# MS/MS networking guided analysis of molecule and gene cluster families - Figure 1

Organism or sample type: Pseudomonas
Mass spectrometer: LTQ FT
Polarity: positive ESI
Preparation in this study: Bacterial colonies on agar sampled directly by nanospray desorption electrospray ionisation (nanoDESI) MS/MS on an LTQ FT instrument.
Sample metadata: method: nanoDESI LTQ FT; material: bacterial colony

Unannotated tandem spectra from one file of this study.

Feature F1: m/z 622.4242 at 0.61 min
Strong [> 20 %] | 208.2566; 209.2385; 605.2789; 606.3066
Medium [5–20 %] | 325.0954; 326.1292; 495.3354; 508.4284; 510.3180; 579.3224; 580.3379; 588.4484; 607.3145; 608.3837

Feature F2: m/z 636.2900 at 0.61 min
Strong [> 20 %] | 429.4979; 507.4487; 538.4913; 591.2925; 617.3198; 618.3712; 619.3438
Medium [5–20 %] | 422.4228; 520.3320; 522.4060; 564.3276; 592.3950; 599.4120; 626.1873

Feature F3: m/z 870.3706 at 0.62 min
Strong [> 20 %] | 530.2579; 827.3041; 828.3722; 829.3837; 855.2435
Medium [5–20 %] | 366.9948; 528.2388; 529.2566; 531.1976; 689.3550; 758.1130; 786.4203; 853.1865; 854.2911

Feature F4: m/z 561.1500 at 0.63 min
Strong [> 20 %] | 496.7595; 503.2795; 516.3275; 542.2800; 543.2719; 544.4092; 552.0881
Medium [5–20 %] | 414.3640; 432.2750; 446.3901; 447.3606; 498.3919; 504.2150; 551.0397

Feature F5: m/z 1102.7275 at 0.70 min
Strong [> 20 %] | 704.4963; 705.4888; 989.8591; 990.6415; 1085.6188
Medium [5–20 %] | 591.2751; 592.3815; 621.4807; 706.5145; 820.4998; 944.6378; 975.6051; 991.6819; 1086.5800

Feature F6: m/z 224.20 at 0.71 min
Strong [> 20 %] | 95.9907; 206.2025
Medium [5–20 %] | 180.2204; 205.2042

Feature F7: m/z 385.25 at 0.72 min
Strong [> 20 %] | 169.2142; 175.0340; 217.1881; 268.1380; 349.2500; 366.1705; 367.2440; 368.2827
Medium [5–20 %] | 254.2279; 269.0928; 314.2150; 339.2628; 364.1724; 375.1793

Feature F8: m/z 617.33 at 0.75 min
Strong [> 20 %] | 409.3635; 501.2817; 557.2600; 558.2696; 598.2628; 599.2727; 600.2938
Medium [5–20 %] | 410.3821; 470.3343; 484.3022; 502.3889; 519.5678; 572.3073; 573.3558

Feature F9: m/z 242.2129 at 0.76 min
Strong [> 20 %] | 114.0673; 115.0564; 226.1888
Medium [5–20 %] | 96.0060; 97.0771; 225.1840; 227.2206

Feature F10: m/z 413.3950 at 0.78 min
Strong [> 20 %] | 179.2118; 206.2206; 224.2305; 244.2769; 286.2316; 287.1911; 336.0927; 364.9133; 371.3893; 372.4203; 396.1942; 397.2362; 398.2741; 399.4039

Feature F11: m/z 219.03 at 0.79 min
Strong [> 20 %] | 175.0793; 200.0425; 201.1081
Medium [5–20 %] | 89.1078; 130.0050; 148.1238; 172.0577; 173.1964; 176.2166; 182.0629; 183.1754
Weak [≤ 5 %] | 72.0801; 155.0541; 161.0645

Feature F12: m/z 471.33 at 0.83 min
Strong [> 20 %] | 224.2198; 427.3916; 452.2693; 453.3136; 454.2888
Medium [5–20 %] | 244.1403; 342.2560; 343.2738; 356.2574; 358.3041; 435.2605; 461.5598; 462.5638
Weak [≤ 5 %] | 355.2391

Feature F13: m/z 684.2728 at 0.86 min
Strong [> 20 %] | 639.3950; 665.3075; 666.3436; 667.3494
Medium [5–20 %] | 551.4579; 555.3391; 556.3147; 568.3425; 569.3239; 570.3276; 597.3164; 640.3748; 641.3173; 648.3789

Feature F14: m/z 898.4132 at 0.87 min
Strong [> 20 %] | 586.2194; 587.3300
Medium [5–20 %] | 486.2162; 880.4641; 881.3593
Weak [≤ 5 %] | 879.6815

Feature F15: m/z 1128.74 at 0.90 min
Strong [> 20 %] | 704.4207; 705.4490; 1015.5706; 1016.5642
Medium [5–20 %] | 478.2990; 591.4080; 621.4194; 819.4642; 902.5216; 969.6042; 970.6261; 974.5381; 1110.5742; 1111.6263

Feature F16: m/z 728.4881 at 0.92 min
Strong [> 20 %] | 527.2168; 685.3345; 686.4865; 709.3291; 710.2979; 711.2592
Medium [5–20 %] | 582.3706; 596.3867; 607.3516; 614.2961; 615.2550; 684.3325; 693.5280; 712.4077

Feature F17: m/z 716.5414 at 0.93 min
Strong [> 20 %] | 575.5869; 600.3147; 697.3103; 698.2872; 699.3676
Medium [5–20 %] | 543.3458; 569.3322; 570.3210; 585.8733; 587.2974; 601.4602; 671.3340; 672.3326; 679.2626

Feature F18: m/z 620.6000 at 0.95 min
Strong [> 20 %] | 413.4619; 414.4462; 601.3196; 602.2844; 603.3295
Medium [5–20 %] | 412.7111; 502.2786; 504.3460; 506.3312; 523.5284; 524.4548; 575.4050; 583.2102; 604.3409

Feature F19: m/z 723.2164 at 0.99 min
Strong [> 20 %] | 680.2322; 706.2706; 707.2769; 708.2922
Medium [5–20 %] | 382.1196; 578.4257; 595.2844; 596.2823; 608.5039; 609.3756; 610.3645; 611.3606; 681.3004; 688.3441

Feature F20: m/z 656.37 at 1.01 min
Strong [> 20 %] | 527.2892; 629.4916; 637.2919; 638.3759; 639.3715
Medium [5–20 %] | 409.4045; 457.4575; 522.3556; 526.4257; 528.2080; 541.3662; 611.2988; 621.3755; 640.3973

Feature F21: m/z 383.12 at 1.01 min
Strong [> 20 %] | 203.1672; 229.1964; 251.2222; 268.1784; 270.1924; 286.2293; 364.2094; 365.2339; 366.2034; 372.9159; 374.0661
Medium [5–20 %] | 173.1169; 255.2041; 323.1691

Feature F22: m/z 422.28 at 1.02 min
Strong [> 20 %] | 206.2077; 208.2127; 216.1612; 308.1512; 315.3135; 338.3805; 365.3450; 378.3254; 386.3391; 394.2615; 399.8275; 403.2120; 404.2834; 405.2583

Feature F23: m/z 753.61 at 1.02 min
Strong [> 20 %] | 429.1526; 708.2994; 709.4452; 734.4137; 735.3566; 736.3256
Medium [5–20 %] | 593.1843; 606.1780; 621.2431; 623.2052; 624.2324; 625.3932; 637.3832; 638.3682

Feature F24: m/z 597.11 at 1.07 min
Strong [> 20 %] | 255.1503; 272.2292; 368.3017; 507.3383; 552.3303; 578.2471; 579.3472; 580.3040; 587.0625
Medium [5–20 %] | 410.3543; 428.3892; 434.3510; 465.2751; 515.4034

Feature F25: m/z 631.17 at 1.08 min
Strong [> 20 %] | 413.4045; 422.3284; 423.3529; 532.4420; 533.4587; 612.2249; 613.2936
Medium [5–20 %] | 208.2374; 414.4011; 515.4453; 534.4020; 586.4428; 587.3403; 614.3103

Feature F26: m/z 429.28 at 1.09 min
Strong [> 20 %] | 208.2070; 245.1795; 298.2075; 406.8618; 410.2000; 411.2558; 412.2399
Medium [5–20 %] | 203.1238; 244.1833; 297.2210; 301.3080; 315.1660; 386.2584; 420.4148

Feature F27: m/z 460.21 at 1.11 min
Strong [> 20 %] | 441.2853; 442.2678
Medium [5–20 %] | 175.1614; 208.2553; 244.2364; 263.1973; 274.1458; 312.2401; 313.0438; 326.2885; 331.2969; 423.4046; 424.3863; 443.4391

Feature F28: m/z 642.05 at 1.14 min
Strong [> 20 %] | 526.3002; 552.4197; 622.4683; 623.3025; 624.3052; 625.3293
Medium [5–20 %] | 495.2876; 508.3486; 511.4498; 513.3439; 527.3393; 597.3464; 606.2728; 632.4829

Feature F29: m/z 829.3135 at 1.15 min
Strong [> 20 %] | 530.2213; 784.3708; 785.3933; 810.3102; 811.3656; 812.2823
Medium [5–20 %] | 487.0656; 528.1919; 529.2997; 620.4031; 714.4916; 767.4406; 793.2268; 813.3346

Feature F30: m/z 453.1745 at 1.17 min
Strong [> 20 %] | 244.1604; 436.2877; 437.2405; 438.2987; 439.3248
Medium [5–20 %] | 211.2243; 226.1430; 245.2759; 324.3391; 325.2978; 339.0925; 342.3853; 445.4905; 446.5103
